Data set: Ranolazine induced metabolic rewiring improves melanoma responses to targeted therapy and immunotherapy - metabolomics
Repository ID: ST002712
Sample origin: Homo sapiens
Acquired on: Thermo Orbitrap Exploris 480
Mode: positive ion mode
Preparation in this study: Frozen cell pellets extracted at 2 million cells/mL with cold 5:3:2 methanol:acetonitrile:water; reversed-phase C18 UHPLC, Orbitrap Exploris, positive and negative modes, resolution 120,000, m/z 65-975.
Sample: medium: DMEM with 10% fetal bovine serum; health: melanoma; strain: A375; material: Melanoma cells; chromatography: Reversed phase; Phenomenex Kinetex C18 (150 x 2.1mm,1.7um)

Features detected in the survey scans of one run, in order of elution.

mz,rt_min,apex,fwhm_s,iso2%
338.290,2.34,1.6e5,2,-
140.118,2.34,1.6e5,2,-
72.081,2.34,1.4e5,2,-
125.107,2.34,1.0e5,2,-
343.246,2.34,9.8e4,2,-
120.056,2.34,6.3e4,4,-
788.548,2.34,5.7e4,5,-
129.102,2.34,5.2e4,8,-
224.012,2.34,4.1e4,19,-
127.123,2.34,3.8e4,5,-
123.092,2.34,3.7e4,1,-
205.017,2.35,3.6e5,30,-
294.264,2.35,1.8e5,2,-
277.237,2.35,1.5e5,2,-
299.219,2.35,1.2e5,2,-
690.507,2.35,9.9e4,25,-
830.569,2.35,4.2e4,14,-
128.118,2.35,9.0e5,2,-
109.023,2.35,6.2e5,11,-
97.076,2.35,5.8e5,2,-
112.087,2.35,5.7e5,2,-
267.172,2.35,3.9e5,1,-
122.071,2.35,2.4e5,3,-
70.065,2.35,2.3e5,2,-
235.169,2.35,2.2e5,1,-
138.103,2.35,2.2e5,2,-
136.087,2.35,1.7e5,2,-
169.145,2.35,1.4e5,2,-
219.195,2.35,1.2e5,1,-
101.107,2.35,1.2e5,2,-
109.076,2.35,1.1e5,2,-
200.201,2.35,9.3e4,2,-
192.124,2.35,9.0e4,2,-
154.134,2.35,8.4e4,2,-
141.085,2.35,6.6e4,4,-
197.103,2.35,5.6e4,11,-
236.222,2.35,5.4e4,1,-
139.098,2.35,4.7e4,11,-
165.077,2.35,3.9e4,4,-
176.093,2.35,3.9e4,2,-
